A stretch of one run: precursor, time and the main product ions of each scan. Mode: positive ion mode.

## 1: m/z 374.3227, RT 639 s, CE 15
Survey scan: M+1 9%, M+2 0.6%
84.074   3
85.022   71
86.025   16
87.027   3
95.079   2
129.073   2
144.096   13
145.100   7
211.203   2
212.205   3
230.219   2
313.240   4
314.243   23
315.245   7
374.323   100

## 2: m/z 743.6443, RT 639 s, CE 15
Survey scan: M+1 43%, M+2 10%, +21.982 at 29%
85.021   3
313.239   3
372.317   100
373.319   22
374.322   3

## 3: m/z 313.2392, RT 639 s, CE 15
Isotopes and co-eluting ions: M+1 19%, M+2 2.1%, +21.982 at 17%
85.022   100
85.083   2
86.025   4
100.106   2
203.859   3

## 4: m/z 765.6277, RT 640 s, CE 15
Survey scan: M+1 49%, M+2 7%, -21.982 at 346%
335.222   100
336.226   19
337.230   2
394.300   58
395.302   13
398.280   2
765.624   6

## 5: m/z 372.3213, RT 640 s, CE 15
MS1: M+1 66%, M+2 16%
81.063   1
84.074   2
85.022   45
86.025   2
95.079   2
109.095   1
144.096   11
211.203   2
229.215   1
313.240   20
314.243   4
372.319   100

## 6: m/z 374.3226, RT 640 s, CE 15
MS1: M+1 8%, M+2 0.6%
81.063   2
84.074   2
85.021   59
86.025   19
87.027   4
95.078   2
109.095   1
129.072   2
144.096   11
145.099   6
211.201   2
212.207   2
230.218   1
313.240   5
314.243   24
315.246   7
374.323   100

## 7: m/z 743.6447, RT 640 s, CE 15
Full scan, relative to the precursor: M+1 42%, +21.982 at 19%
85.022   2
313.239   3
372.316   100
373.319   22
374.321   2
743.646   2

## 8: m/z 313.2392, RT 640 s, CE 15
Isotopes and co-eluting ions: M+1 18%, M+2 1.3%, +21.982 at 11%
67.049   2
85.022   100
85.115   4
86.025   4
87.024   3
95.078   3
109.095   8
121.093   2
186.093   2
244.207   4
249.080   5

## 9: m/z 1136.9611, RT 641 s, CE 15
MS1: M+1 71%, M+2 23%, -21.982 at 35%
335.223   98
336.227   15
386.334   4
394.300   100
395.304   19
396.308   3
765.629   36
766.632   17
767.638   4
1136.962   18

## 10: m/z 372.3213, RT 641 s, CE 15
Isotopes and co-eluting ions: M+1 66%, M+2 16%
81.063   1
84.074   2
85.022   40
86.025   2
95.079   1
109.094   1
144.096   11
145.100   1
211.203   2
229.213   1
313.239   18
314.242   3
372.318   100

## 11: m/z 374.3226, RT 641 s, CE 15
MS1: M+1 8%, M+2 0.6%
81.063   2
84.073   4
85.021   75
86.025   18
87.026   4
95.078   2
129.072   2
144.096   11
145.099   6
146.101   2
211.203   2
212.206   3
313.240   5
314.242   23
315.246   6
374.322   100

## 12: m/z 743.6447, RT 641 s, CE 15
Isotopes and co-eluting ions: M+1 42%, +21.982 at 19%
85.021   3
313.239   4
372.316   100
373.320   23
374.322   2
743.643   3

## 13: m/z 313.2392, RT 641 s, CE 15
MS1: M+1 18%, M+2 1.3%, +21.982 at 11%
71.080   4
85.021   100
86.026   12
107.080   2
109.096   6
123.111   5
158.888   4
226.213   2
230.883   2
242.083   3
273.154   4

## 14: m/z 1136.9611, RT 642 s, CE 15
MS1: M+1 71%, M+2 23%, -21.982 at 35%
335.223   100
336.227   16
386.331   4
394.299   99
395.303   19
396.303   2
765.629   44
766.632   20
767.636   5
1136.960   19

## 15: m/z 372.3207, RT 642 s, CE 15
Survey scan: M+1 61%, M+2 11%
81.063   1
84.074   1
85.022   36
86.025   1
95.079   1
109.095   1
144.096   8
145.100   1
211.202   2
229.214   1
313.239   15
314.243   3
372.318   100

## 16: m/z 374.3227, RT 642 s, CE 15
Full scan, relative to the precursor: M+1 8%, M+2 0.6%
81.063   1
84.074   2
85.021   60
86.025   16
87.026   4
95.078   2
96.082   2
144.096   10
145.101   6
211.203   2
212.209   2
213.209   1
313.238   4
314.243   17
315.246   6
374.323   100

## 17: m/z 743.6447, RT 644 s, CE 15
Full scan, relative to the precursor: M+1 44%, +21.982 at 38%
85.022   2
313.238   3
372.316   100
373.319   22
374.323   5
743.647   4

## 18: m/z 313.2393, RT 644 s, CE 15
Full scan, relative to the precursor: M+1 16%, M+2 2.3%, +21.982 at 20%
57.027   14
85.022   100
112.892   20
145.921   22
148.900   13
156.880   10
176.896   19
178.071   17
179.008   22
197.100   15
200.046   18
223.791   10
255.134   8
273.100   27

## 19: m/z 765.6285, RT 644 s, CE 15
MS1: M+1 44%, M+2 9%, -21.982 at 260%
282.219   2
289.217   2
335.223   100
336.224   23
337.231   2
394.299   73
395.301   20
395.310   5
396.309   3
765.628   8

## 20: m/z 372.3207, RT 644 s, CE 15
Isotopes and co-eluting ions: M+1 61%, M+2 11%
81.063   1
84.074   1
85.021   25
86.025   1
95.079   1
144.096   5
211.203   2
229.214   1
313.240   10
314.243   2
372.317   100

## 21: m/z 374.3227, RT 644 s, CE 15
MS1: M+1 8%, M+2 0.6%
71.077   2
75.020   2
81.064   2
85.021   65
85.095   2
86.025   17
87.027   3
96.084   2
97.094   3
109.095   4
119.993   3
144.097   12
145.098   3
179.035   2
180.035   2
210.188   2
211.202   4
213.210   2
230.218   3
275.921   2
277.247   2
293.923   1
313.235   3
313.244   2
314.243   26
315.246   14
316.248   2
374.322   100

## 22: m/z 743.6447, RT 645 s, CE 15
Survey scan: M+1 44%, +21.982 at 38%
85.022   4
114.084   3
296.707   2
327.164   2
366.066   3
372.315   100
373.319   28
374.325   5
386.334   5
397.426   2
453.415   2
727.819   4
743.648   2

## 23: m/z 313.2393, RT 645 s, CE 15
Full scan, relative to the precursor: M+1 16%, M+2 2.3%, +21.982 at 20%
85.018   28
85.022   100
91.048   45
125.860   58
160.880   21
160.900   22
166.068   28
168.866   31
185.116   30
195.061   17
195.110   40
200.099   60
206.125   40
210.893   22
231.090   34
241.085   36

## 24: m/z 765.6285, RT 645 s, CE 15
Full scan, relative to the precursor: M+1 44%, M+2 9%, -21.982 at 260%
113.055   3
233.891   3
269.163   3
286.192   5
314.219   2
335.223   100
336.227   24
364.960   2
370.113   2
393.319   3
394.299   81
395.303   21
405.265   3
492.204   4
526.063   2
549.177   2
560.375   3
669.412   2
674.104   11
680.013   3
687.099   3
695.288   2
722.266   6
729.188   2

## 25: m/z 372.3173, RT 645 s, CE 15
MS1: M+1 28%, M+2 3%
81.064   1
84.074   1
85.021   27
85.094   1
86.024   1
95.079   1
109.095   1
129.072   1
144.096   5
211.202   2
313.239   9
314.242   1
372.316   100

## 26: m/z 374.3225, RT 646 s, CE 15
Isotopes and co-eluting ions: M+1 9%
83.071   3
84.074   4
85.022   48
85.078   3
86.025   25
86.118   3
87.026   5
95.078   3
118.992   5
125.009   2
129.075   3
144.095   5
145.104   3
179.030   4
212.210   3
219.273   2
227.124   2
246.044   4
269.245   3
313.240   4
313.248   3
314.240   28
315.251   4
315.757   3
330.997   4
348.705   6
366.422   4
374.322   100

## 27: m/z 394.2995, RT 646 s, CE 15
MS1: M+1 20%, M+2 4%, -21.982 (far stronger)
119.135   16
136.964   17
157.027   37
158.969   33
193.127   27
235.117   14
244.791   17
293.803   16
302.784   17
315.814   22
335.214   27
335.222   100
336.221   13
336.273   13
352.158   19
353.398   24
367.976   17
374.791   27
378.108   16
389.930   22
390.193   41
394.301   15

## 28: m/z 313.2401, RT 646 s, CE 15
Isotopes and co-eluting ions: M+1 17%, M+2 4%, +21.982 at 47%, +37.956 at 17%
84.951   13
85.022   31
105.064   15
114.086   26
116.009   15
117.065   16
123.086   20
138.974   100
139.109   18
166.929   35
179.067   42
184.085   25
196.119   16
199.899   15
226.166   19
236.877   19
254.283   28
283.105   24
298.786   32

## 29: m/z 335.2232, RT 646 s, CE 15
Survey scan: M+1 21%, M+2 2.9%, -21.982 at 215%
99.075   49
129.856   70
148.108   60
149.130   47
163.035   53
164.956   51
167.069   98
180.035   56
186.048   100
187.073   74
199.130   40
202.892   37
207.969   70
232.093   37
243.183   44
246.843   40
258.154   77
261.091   79
268.842   60
282.872   40
291.688   44
297.037   53

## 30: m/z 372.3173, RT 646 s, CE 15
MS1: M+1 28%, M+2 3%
84.074   1
85.021   23
86.025   1
95.078   1
129.072   1
144.097   7
145.099   1
211.202   1
313.239   9
314.243   2
372.317   100

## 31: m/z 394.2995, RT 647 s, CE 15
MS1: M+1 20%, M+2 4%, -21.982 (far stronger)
126.060   47
163.102   47
166.937   49
172.093   42
188.830   24
192.090   92
199.035   88
200.961   34
204.093   34
240.841   24
241.786   25
246.047   25
252.834   25
268.161   29
294.962   59
306.767   69
326.070   37
335.217   58
336.215   27
337.221   34
352.133   25
352.142   37
353.071   100
381.263   31

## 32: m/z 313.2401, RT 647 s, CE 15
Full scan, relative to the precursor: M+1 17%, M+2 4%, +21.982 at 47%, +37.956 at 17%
85.022   100
118.065   36
145.096   32
152.065   13
154.995   22
155.055   22
156.887   19
157.092   56
158.884   67
168.007   24
191.769   13
192.157   15
201.158   25
212.969   16
213.862   14
230.889   30
231.863   12
251.140   24
270.068   21
295.207   31

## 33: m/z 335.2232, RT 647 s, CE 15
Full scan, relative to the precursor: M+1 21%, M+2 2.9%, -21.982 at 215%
119.996   33
146.053   53
152.991   28
162.852   45
180.081   48
200.834   100
216.110   25
238.817   53
255.065   60
280.068   40
295.082   47

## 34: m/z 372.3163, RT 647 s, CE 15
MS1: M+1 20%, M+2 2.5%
60.074   1
81.063   1
84.074   1
85.021   23
85.093   1
86.024   2
95.078   1
144.097   5
211.203   2
313.239   10
314.241   3
372.316   100

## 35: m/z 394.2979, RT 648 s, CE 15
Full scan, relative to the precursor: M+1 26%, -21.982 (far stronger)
158.003   24
176.869   29
188.821   32
199.034   14
207.169   28
212.033   18
223.090   27
235.225   21
251.785   35
258.981   20
267.077   15
286.103   28
294.807   27
295.009   42
296.805   69
303.811   18
312.181   21
313.170   18
314.848   32
335.222   100
367.256   36

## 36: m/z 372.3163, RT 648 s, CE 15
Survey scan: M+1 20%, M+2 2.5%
84.073   1
85.021   27
86.024   1
95.078   2
129.073   1
144.096   6
211.203   1
229.215   1
313.239   7
314.242   2
315.247   1
372.317   100

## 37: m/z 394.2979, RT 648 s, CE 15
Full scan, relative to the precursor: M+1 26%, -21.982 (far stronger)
87.072   24
97.923   27
146.968   34
170.987   23
175.870   27
177.183   64
197.042   31
202.919   34
210.095   34
251.131   39
260.892   82
264.135   21
276.768   67
294.968   18
325.161   19
331.180   48
335.224   100
335.233   17
337.137   41
337.229   39
343.322   35
379.243   55
385.985   43

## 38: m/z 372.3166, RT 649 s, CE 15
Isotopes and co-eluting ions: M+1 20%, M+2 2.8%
67.047   1
69.062   1
84.074   1
85.021   21
86.025   1
95.078   1
123.112   1
144.096   4
211.202   1
229.214   1
313.239   10
314.239   2
314.246   1
372.316   100

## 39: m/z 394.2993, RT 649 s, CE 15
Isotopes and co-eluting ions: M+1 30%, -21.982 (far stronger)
91.047   48
94.031   27
97.898   28
115.961   70
155.012   30
166.071   33
174.120   33
180.919   30
180.942   30
192.919   32
195.023   42
197.046   45
211.130   63
227.117   40
234.909   37
249.935   32
268.871   65
278.129   48
294.973   35
315.169   48
335.222   32
335.229   100
336.227   50
351.371   38
351.939   73
357.211   53
369.188   61
376.048   33

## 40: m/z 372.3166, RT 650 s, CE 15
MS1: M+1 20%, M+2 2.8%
84.074   1
85.021   27
86.024   2
95.080   1
109.095   1
123.111   1
144.097   6
179.032   1
212.208   1
236.924   1
313.240   8
314.244   1
367.182   1
372.316   100

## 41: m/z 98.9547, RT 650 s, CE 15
85.299   100

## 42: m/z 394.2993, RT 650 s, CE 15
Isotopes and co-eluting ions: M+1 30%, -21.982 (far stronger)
99.037   26
100.106   35
118.989   23
126.995   31
131.045   51
158.969   22
165.119   27
170.988   18
173.005   43
179.028   26
197.044   20
203.046   25
209.083   32
217.936   42
244.979   51
245.154   30
268.165   32
271.240   24
292.957   36
294.893   23
296.914   17
297.837   32
321.154   88
335.310   27
356.199   100

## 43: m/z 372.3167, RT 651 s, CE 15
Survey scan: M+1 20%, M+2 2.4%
85.022   32
86.025   1
95.079   1
109.094   1
129.074   1
144.097   7
145.103   1
211.203   2
212.205   1
229.214   1
313.240   9
314.243   1
314.250   1
372.317   100

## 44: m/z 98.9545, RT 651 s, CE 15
59.974   100

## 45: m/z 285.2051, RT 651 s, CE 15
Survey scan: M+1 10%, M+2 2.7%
98.955   11
117.062   14
123.074   7
126.998   9
135.075   8
153.081   13
159.022   10
168.076   26
169.870   10
170.092   10
173.117   11
173.861   8
174.860   14
187.108   10
188.879   8
202.853   13
209.133   10
213.038   20
215.888   21
217.884   7
228.173   15
230.157   11
239.076   10
241.029   12
244.137   13
266.891   24
281.162   8
285.201   100

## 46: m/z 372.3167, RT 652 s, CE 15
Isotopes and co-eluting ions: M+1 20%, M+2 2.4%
60.074   1
81.063   1
85.021   23
86.025   1
95.078   1
129.073   1
144.097   5
145.101   1
211.204   1
212.206   1
230.219   1
313.238   10
314.240   2
314.247   2
372.316   100

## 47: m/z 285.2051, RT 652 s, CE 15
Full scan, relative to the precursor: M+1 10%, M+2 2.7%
115.955   10
128.869   11
130.025   9
131.122   9
134.094   6
140.910   13
143.009   6
146.066   8
164.037   9
167.081   12
171.093   7
184.105   23
185.033   22
192.873   9
194.956   19
200.996   13
215.086   8
216.884   8
217.880   16
224.106   10
228.175   9
241.066   9
242.069   8
243.118   10
245.015   8
259.104   8
267.087   10
285.203   100

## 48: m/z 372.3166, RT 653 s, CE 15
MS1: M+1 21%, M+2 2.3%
60.074   1
69.062   1
81.062   1
85.021   34
86.026   1
87.023   1
95.079   2
97.093   1
109.093   1
144.095   8
145.098   1
211.202   2
211.209   1
212.200   1
313.239   12
314.240   1
372.316   100

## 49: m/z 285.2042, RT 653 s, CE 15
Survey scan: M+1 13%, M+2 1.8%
84.895   17
99.084   32
128.864   21
141.042   21
147.073   17
151.987   18
168.063   47
168.863   16
170.092   28
174.857   23
176.857   25
179.032   22
180.031   19
184.033   16
185.092   17
191.901   23
197.046   22
206.850   29
215.108   20
216.882   34
219.079   19
227.199   20
229.174   28
238.043   32
241.068   51
243.066   17
263.871   26
285.206   100

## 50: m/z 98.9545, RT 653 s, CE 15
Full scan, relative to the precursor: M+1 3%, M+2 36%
63.608   100

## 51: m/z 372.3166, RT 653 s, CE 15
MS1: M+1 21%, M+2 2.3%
69.061   1
84.074   1
85.021   31
86.025   2
87.027   1
95.079   2
123.111   1
144.096   6
179.029   1
211.202   1
211.208   1
313.240   10
314.243   1
372.316   100

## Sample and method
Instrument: Waters SYNAPT G2-S
